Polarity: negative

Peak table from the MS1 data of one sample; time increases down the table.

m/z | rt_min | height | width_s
349.059 | 3.46 | 3.9e5 | 29
212.057 | 3.46 | 1.6e5 | 27
436.092 | 3.46 | 7.6e4 | 34
137.036 | 3.46 | 6.1e4 | 36
145.051 | 3.46 | 4.8e4 | 51
129.015 | 3.46 | 4.8e4 | 20
133.992 | 3.46 | 4.1e4 | 18
316.068 | 3.48 | 5.4e4 | 31
478.102 | 3.48 | 4.6e4 | 61
385.064 | 3.50 | 1.1e5 | 33
359.044 | 3.50 | 4.3e4 | 18
203.003 | 3.51 | 7.8e4 | 20
266.999 | 3.51 | 7.3e4 | 26
131.024 | 3.51 | 6.0e4 | 45
129.024 | 3.53 | 3.9e4 | 9
145.021 | 3.56 | 4.5e4 | 8
507.117 | 3.56 | 4.1e4 | 33
334.083 | 3.58 | 4.8e4 | 8
146.025 | 3.58 | 4.2e4 | 23
192.067 | 3.58 | 3.9e4 | 39
268.047 | 3.61 | 1.3e5 | 31
185.010 | 3.63 | 6.2e4 | 24
133.014 | 3.66 | 3.9e5 | 75
83.014 | 3.66 | 3.8e5 | 85
337.042 | 3.66 | 5.0e4 | 30
469.115 | 3.68 | 1.2e5 | 6
155.072 | 3.68 | 8.1e4 | 17
129.015 | 3.68 | 4.4e4 | 17
317.052 | 3.68 | 4.1e4 | 32
347.027 | 3.71 | 4.1e5 | 45
245.031 | 3.71 | 2.9e5 | 25
208.986 | 3.71 | 2.3e5 | 47
236.005 | 3.71 | 2.3e5 | 13
220.047 | 3.71 | 7.8e4 | 21
210.983 | 3.71 | 7.3e4 | 23
199.025 | 3.71 | 6.0e4 | 38
469.130 | 3.71 | 5.7e4 | 6
134.046 | 3.71 | 4.5e4 | 15
118.005 | 3.71 | 4.2e4 | 6
293.998 | 3.71 | 3.6e4 | 35
115.040 | 3.74 | 1.1e5 | 51
473.073 | 3.74 | 6.2e4 | 24
145.009 | 3.74 | 4.4e4 | 20
128.036 | 3.76 | 4.2e5 | 29
977.173 | 3.76 | 4.8e4 | 26
220.179 | 3.76 | 4.3e4 | 12
447.058 | 3.76 | 4.2e4 | 26
857.178 | 3.79 | 5.6e4 | 23
126.020 | 3.79 | 4.3e4 | 20
459.057 | 3.80 | 1.0e5 | 27
683.115 | 3.80 | 3.6e4 | 30
468.117 | 3.81 | 3.3e5 | 44
491.084 | 3.81 | 7.7e4 | 37
109.041 | 3.81 | 5.8e4 | 20
572.080 | 3.81 | 4.9e4 | 28
164.029 | 3.81 | 4.2e4 | 44
453.095 | 3.84 | 1.3e5 | 42
351.058 | 3.84 | 8.1e4 | 27
956.245 | 3.84 | 4.6e4 | 17
573.077 | 3.85 | 8.6e4 | 36
294.994 | 3.86 | 9.5e4 | 47
155.083 | 3.86 | 5.9e4 | 17
961.201 | 3.89 | 2.2e5 | 30
869.189 | 3.89 | 1.3e5 | 33
943.191 | 3.89 | 9.4e4 | 27
975.216 | 3.89 | 7.2e4 | 29
868.191 | 3.89 | 6.3e4 | 33
134.865 | 3.89 | 5.9e4 | 11
794.153 | 3.89 | 5.7e4 | 20
942.193 | 3.89 | 5.6e4 | 26
225.052 | 3.89 | 4.0e4 | 15
467.121 | 3.90 | 1.6e5 | 45
855.173 | 3.91 | 5.5e5 | 21
854.176 | 3.91 | 2.7e5 | 21
837.162 | 3.91 | 1.3e5 | 23
960.204 | 3.91 | 1.0e5 | 24
266.067 | 3.91 | 8.6e4 | 27
469.067 | 3.91 | 7.4e4 | 42
836.166 | 3.91 | 6.2e4 | 29
351.075 | 3.91 | 6.0e4 | 12
871.146 | 3.91 | 4.3e4 | 18
129.015 | 3.91 | 4.2e4 | 18
915.191 | 3.91 | 4.2e4 | 21
83.241 | 3.91 | 4.0e4 | 15
163.015 | 3.94 | 7.6e4 | 18
891.243 | 3.94 | 6.9e4 | 24
272.041 | 3.94 | 6.3e4 | 6
747.149 | 3.94 | 6.3e4 | 20
224.044 | 3.94 | 5.3e4 | 6
393.033 | 3.96 | 4.0e4 | 9
335.044 | 3.96 | 2.2e5 | 24
134.048 | 3.96 | 1.5e5 | 19
134.061 | 3.96 | 9.8e4 | 34
261.062 | 3.96 | 4.8e4 | 21
404.066 | 3.96 | 4.4e4 | 11
141.067 | 3.99 | 1.4e5 | 19
363.066 | 3.99 | 6.9e4 | 12
997.270 | 3.99 | 6.2e4 | 23
103.031 | 3.99 | 4.8e4 | 25
103.999 | 3.99 | 4.4e4 | 72
185.155 | 3.99 | 4.0e4 | 6
597.114 | 3.99 | 3.7e4 | 46
842.563 | 4.01 | 4.7e4 | 6
215.068 | 4.04 | 1.4e5 | 25
195.042 | 4.04 | 6.3e4 | 27
506.105 | 4.04 | 5.3e4 | 22
495.097 | 4.04 | 4.5e4 | 33
141.007 | 4.04 | 3.9e4 | 9
764.530 | 4.04 | 3.9e4 | 18
154.999 | 4.06 | 4.8e5 | 28
477.101 | 4.06 | 6.0e4 | 19
98.967 | 4.06 | 4.0e4 | 9
505.101 | 4.08 | 2.0e5 | 31
219.015 | 4.09 | 2.7e5 | 30
177.041 | 4.09 | 1.9e5 | 48
713.125 | 4.09 | 1.4e5 | 24
607.095 | 4.09 | 1.4e5 | 21
157.014 | 4.09 | 1.0e5 | 30
105.008 | 4.09 | 9.0e4 | 27
224.057 | 4.09 | 7.1e4 | 18
364.059 | 4.09 | 3.7e4 | 6
142.999 | 4.11 | 3.3e5 | 25
117.015 | 4.11 | 8.4e4 | 10
393.085 | 4.11 | 7.9e4 | 33
504.105 | 4.11 | 5.1e4 | 45
263.058 | 4.11 | 4.5e4 | 15
153.991 | 4.13 | 1.1e5 | 22
243.081 | 4.13 | 5.0e4 | 40
309.047 | 4.13 | 4.9e4 | 28
468.091 | 4.13 | 4.4e4 | 26
388.970 | 4.13 | 3.9e4 | 39
159.030 | 4.13 | 3.7e4 | 7
365.080 | 4.15 | 2.4e5 | 43
469.074 | 4.15 | 4.7e4 | 33
363.099 | 4.15 | 4.1e4 | 27
655.137 | 4.15 | 3.9e4 | 25
335.080 | 4.16 | 2.2e5 | 34
77.013 | 4.16 | 1.5e5 | 30
117.023 | 4.16 | 7.1e4 | 10
434.063 | 4.16 | 6.4e4 | 17
608.099 | 4.16 | 4.4e4 | 19
83.025 | 4.16 | 4.1e4 | 10
376.043 | 4.18 | 4.3e4 | 25
313.038 | 4.18 | 2.3e5 | 32
842.562 | 4.18 | 4.4e4 | 6
185.082 | 4.18 | 4.2e4 | 6
435.060 | 4.20 | 2.6e5 | 40
288.976 | 4.20 | 5.5e4 | 12
376.058 | 4.21 | 1.8e5 | 40
303.054 | 4.21 | 1.0e5 | 27
378.058 | 4.21 | 8.7e4 | 12
334.084 | 4.21 | 6.9e4 | 25
116.985 | 4.21 | 6.8e4 | 12
449.075 | 4.21 | 6.6e4 | 23
193.024 | 4.21 | 4.9e4 | 27
395.064 | 4.21 | 4.7e4 | 13
463.091 | 4.21 | 4.0e4 | 10
429.049 | 4.21 | 3.7e4 | 7
494.102 | 4.21 | 3.6e4 | 27
467.086 | 4.23 | 2.9e5 | 28
553.085 | 4.23 | 2.8e5 | 24
117.015 | 4.23 | 1.4e5 | 9
115.071 | 4.23 | 1.0e5 | 22
404.053 | 4.23 | 8.4e4 | 21
409.028 | 4.23 | 6.0e4 | 16
575.070 | 4.23 | 5.2e4 | 25
94.030 | 4.23 | 4.5e4 | 9
698.133 | 4.23 | 4.5e4 | 25
253.020 | 4.25 | 8.7e4 | 60
74.001 | 4.26 | 1.7e5 | 33
374.042 | 4.26 | 8.5e4 | 37
169.099 | 4.26 | 7.7e4 | 100
699.129 | 4.26 | 5.7e4 | 18
651.126 | 4.26 | 4.3e4 | 13
379.033 | 4.26 | 3.9e4 | 27
518.068 | 4.28 | 4.2e4 | 27
406.069 | 4.28 | 3.4e5 | 32
243.051 | 4.28 | 2.4e5 | 31
510.083 | 4.28 | 1.7e5 | 31
438.079 | 4.28 | 1.2e5 | 73
169.015 | 4.28 | 8.6e4 | 27
269.031 | 4.28 | 8.5e4 | 24
312.042 | 4.28 | 7.5e4 | 21
466.089 | 4.28 | 7.2e4 | 27
473.075 | 4.28 | 7.0e4 | 22
742.543 | 4.28 | 6.3e4 | 9
220.944 | 4.28 | 4.9e4 | 9
521.096 | 4.28 | 4.4e4 | 7
441.053 | 4.28 | 4.2e4 | 16
314.041 | 4.28 | 4.2e4 | 22
185.155 | 4.28 | 3.6e4 | 6
478.056 | 4.30 | 1.0e5 | 20
375.039 | 4.31 | 2.8e5 | 37
227.020 | 4.31 | 1.1e5 | 25
151.004 | 4.31 | 8.4e4 | 28
837.125 | 4.31 | 7.2e4 | 31
552.089 | 4.31 | 7.0e4 | 22
516.069 | 4.31 | 6.9e4 | 16
75.026 | 4.31 | 6.1e4 | 13
188.996 | 4.31 | 5.1e4 | 6
109.041 | 4.31 | 4.8e4 | 6
103.999 | 4.31 | 4.2e4 | 7
117.015 | 4.33 | 1.5e5 | 9
329.013 | 4.36 | 7.2e4 | 23
275.058 | 4.36 | 4.4e4 | 27
419.028 | 4.38 | 2.9e5 | 25
388.021 | 4.38 | 2.3e5 | 26
517.064 | 4.38 | 2.1e5 | 27
243.013 | 4.38 | 2.1e5 | 46
288.045 | 4.38 | 1.3e5 | 27
89.047 | 4.38 | 1.2e5 | 9
221.020 | 4.38 | 1.2e5 | 28
176.029 | 4.38 | 1.1e5 | 30
868.578 | 4.38 | 9.1e4 | 10
439.092 | 4.38 | 8.7e4 | 53
175.042 | 4.38 | 8.1e4 | 40
744.558 | 4.38 | 8.1e4 | 15
681.098 | 4.38 | 6.8e4 | 24
221.117 | 4.38 | 5.4e4 | 16
254.031 | 4.38 | 5.3e4 | 25
244.055 | 4.38 | 4.6e4 | 12
485.040 | 4.38 | 4.2e4 | 6
488.963 | 4.38 | 4.1e4 | 4
238.128 | 4.38 | 4.1e4 | 4
488.058 | 4.38 | 3.7e4 | 19
319.068 | 4.38 | 3.6e4 | 4
424.099 | 4.40 | 8.8e4 | 24
87.009 | 4.41 | 4.5e5 | 22
766.547 | 4.41 | 1.3e5 | 22
221.022 | 4.41 | 1.0e5 | 13
308.088 | 4.41 | 6.5e4 | 31
305.033 | 4.41 | 5.0e4 | 4
564.091 | 4.41 | 5.0e4 | 12
185.082 | 4.41 | 4.6e4 | 6
141.067 | 4.41 | 4.0e4 | 10
477.053 | 4.43 | 4.7e5 | 25
361.040 | 4.43 | 7.7e4 | 46
418.032 | 4.43 | 6.4e4 | 27
83.014 | 4.43 | 4.4e5 | 43
412.046 | 4.43 | 4.0e5 | 23
72.993 | 4.43 | 2.1e5 | 109
210.987 | 4.43 | 1.6e5 | 37
378.074 | 4.43 | 1.5e5 | 37
394.053 | 4.43 | 1.3e5 | 39
792.545 | 4.43 | 1.1e5 | 22
131.024 | 4.43 | 7.7e4 | 27
247.027 | 4.43 | 5.8e4 | 18
764.530 | 4.43 | 5.7e4 | 13
98.967 | 4.43 | 4.6e4 | 6
256.047 | 4.43 | 4.6e4 | 12
597.077 | 4.43 | 4.2e4 | 9
338.973 | 4.43 | 3.7e4 | 24
422.099 | 4.46 | 1.9e5 | 18
117.015 | 4.46 | 1.6e5 | 21
437.040 | 4.46 | 9.8e4 | 18
152.981 | 4.46 | 9.6e4 | 45
117.054 | 4.46 | 7.8e4 | 10
350.063 | 4.46 | 5.7e4 | 16
486.057 | 4.46 | 4.6e4 | 27
420.033 | 4.46 | 4.2e4 | 21
379.070 | 4.48 | 5.4e5 | 33
307.085 | 4.48 | 5.4e5 | 32
381.032 | 4.48 | 2.6e5 | 42
436.079 | 4.48 | 1.7e5 | 42
565.088 | 4.48 | 1.3e5 | 26
306.088 | 4.48 | 1.3e5 | 31
390.022 | 4.48 | 1.1e5 | 22
261.043 | 4.48 | 1.0e5 | 19
334.019 | 4.48 | 7.5e4 | 24
430.045 | 4.48 | 6.9e4 | 20
403.034 | 4.48 | 4.2e4 | 33
638.110 | 4.48 | 3.7e4 | 21
353.050 | 4.48 | 3.6e4 | 15
433.025 | 4.48 | 1.6e5 | 35
795.149 | 4.48 | 1.1e5 | 57
599.093 | 4.48 | 8.5e4 | 21
335.063 | 4.48 | 8.3e4 | 31
818.560 | 4.48 | 6.8e4 | 18
265.148 | 4.48 | 5.5e4 | 29
418.081 | 4.48 | 5.4e4 | 52
303.036 | 4.48 | 5.2e4 | 9
96.009 | 4.48 | 5.1e4 | 7
511.084 | 4.48 | 4.9e4 | 31
277.074 | 4.48 | 4.3e4 | 16
479.085 | 4.48 | 4.2e4 | 10
402.062 | 4.48 | 3.9e4 | 3
367.089 | 4.48 | 3.9e4 | 4
364.059 | 4.48 | 3.7e4 | 33
407.101 | 4.48 | 3.7e4 | 22
365.054 | 4.50 | 1.5e5 | 45
462.070 | 4.50 | 8.6e4 | 6
376.070 | 4.50 | 8.2e4 | 18
162.013 | 4.51 | 1.8e5 | 34
72.017 | 4.51 | 1.4e5 | 33
487.054 | 4.51 | 1.4e5 | 34
182.991 | 4.51 | 1.2e5 | 52
432.119 | 4.51 | 1.2e5 | 55
170.092 | 4.51 | 1.1e5 | 21
407.029 | 4.51 | 8.7e4 | 33
87.045 | 4.51 | 7.8e4 | 57
137.036 | 4.51 | 7.3e4 | 22
171.067 | 4.51 | 6.7e4 | 31
193.024 | 4.51 | 6.1e4 | 6
157.087 | 4.51 | 5.9e4 | 90
480.081 | 4.51 | 5.5e4 | 19
119.035 | 4.51 | 5.0e4 | 9
94.030 | 4.51 | 4.0e4 | 6
451.013 | 4.51 | 4.0e4 | 21
147.045 | 4.51 | 3.9e4 | 12
194.043 | 4.51 | 3.8e4 | 9
173.096 | 4.53 | 2.3e5 | 22
89.047 | 4.53 | 9.9e4 | 9
325.005 | 4.53 | 6.5e4 | 17
549.090 | 4.55 | 1.1e5 | 19
221.042 | 4.56 | 9.6e4 | 7
156.076 | 4.56 | 8.1e4 | 13
639.107 | 4.56 | 6.0e4 | 33
82.030 | 4.56 | 4.5e4 | 18
318.052 | 4.56 | 4.4e4 | 9
143.072 | 4.56 | 4.2e4 | 6
100.041 | 4.56 | 3.9e4 | 6
451.029 | 4.57 | 5.3e4 | 31
469.120 | 4.57 | 4.3e4 | 9
392.053 | 4.58 | 2.5e5 | 52
467.051 | 4.58 | 7.0e4 | 18
436.055 | 4.58 | 6.4e4 | 20
794.152 | 4.58 | 4.9e4 | 13
425.075 | 4.58 | 4.9e4 | 69
351.057 | 4.58 | 4.9e4 | 7
535.075 | 4.58 | 4.7e4 | 18
472.040 | 4.58 | 4.1e4 | 7
450.802 | 4.58 | 3.9e4 | 4
418.045 | 4.58 | 3.8e4 | 16
332.032 | 4.58 | 3.7e4 | 6
420.060 | 4.60 | 1.4e5 | 37
900.181 | 4.61 | 6.1e4 | 7
344.068 | 4.61 | 4.8e4 | 40
822.583 | 4.61 | 4.2e4 | 7
330.028 | 4.63 | 8.9e4 | 16
436.092 | 4.63 | 7.3e4 | 40
307.113 | 4.63 | 5.1e4 | 19
465.106 | 4.63 | 3.9e4 | 12
481.024 | 4.65 | 1.2e5 | 28
408.096 | 4.65 | 1.1e5 | 71
221.042 | 4.65 | 8.0e4 | 6
621.077 | 4.65 | 7.1e4 | 23
205.160 | 4.65 | 4.9e4 | 69
147.019 | 4.65 | 4.8e4 | 18
174.041 | 4.65 | 4.7e4 | 10
217.017 | 4.65 | 4.5e4 | 7
409.109 | 4.65 | 4.3e4 | 18
121.041 | 4.65 | 4.1e4 | 7
661.088 | 4.65 | 3.9e4 | 22
677.048 | 4.67 | 5.3e4 | 42
102.028 | 4.68 | 5.5e4 | 16
134.047 | 4.68 | 3.8e4 | 6
109.041 | 4.70 | 4.9e4 | 10
89.022 | 4.73 | 7.1e4 | 7
119.035 | 4.73 | 5.5e4 | 6
157.051 | 4.73 | 4.5e4 | 10
250.057 | 4.73 | 4.5e4 | 34
473.036 | 4.75 | 1.2e5 | 33
750.551 | 4.75 | 4.3e4 | 6
368.056 | 4.77 | 1.2e5 | 30
653.103 | 4.78 | 2.0e5 | 42
709.075 | 4.78 | 1.2e5 | 33
117.016 | 4.78 | 6.0e4 | 7
221.042 | 4.78 | 5.5e4 | 9
154.088 | 4.78 | 5.3e4 | 72
89.047 | 4.78 | 4.9e4 | 10
794.152 | 4.78 | 3.8e4 | 7
345.064 | 4.80 | 1.8e5 | 58
126.020 | 4.80 | 8.0e4 | 87
129.024 | 4.80 | 4.7e4 | 7
228.052 | 4.80 | 4.1e4 | 26
897.125 | 4.80 | 3.9e4 | 9
122.025 | 4.80 | 3.6e4 | 6
84.046 | 4.80 | 3.6e4 | 12
840.161 | 4.83 | 1.3e5 | 41
202.012 | 4.83 | 5.6e4 | 26
181.051 | 4.83 | 5.0e4 | 21
725.047 | 4.83 | 4.8e4 | 10
203.037 | 4.83 | 4.0e4 | 16
318.053 | 4.83 | 3.6e4 | 9
841.158 | 4.85 | 2.4e5 | 45
901.177 | 4.85 | 8.5e4 | 94
428.069 | 4.85 | 6.1e4 | 24
652.106 | 4.85 | 5.7e4 | 39
369.058 | 4.85 | 4.7e4 | 17
316.068 | 4.85 | 4.3e4 | 32
174.041 | 4.85 | 4.2e4 | 35
885.556 | 4.85 | 3.7e4 | 7
378.049 | 4.87 | 4.0e4 | 59
513.054 | 4.87 | 3.7e4 | 45
346.059 | 4.88 | 2.4e5 | 34
915.192 | 4.88 | 7.2e4 | 33
877.228 | 4.88 | 7.1e4 | 28
142.051 | 4.88 | 6.4e4 | 103
91.040 | 4.88 | 5.2e4 | 29
145.010 | 4.88 | 5.2e4 | 17
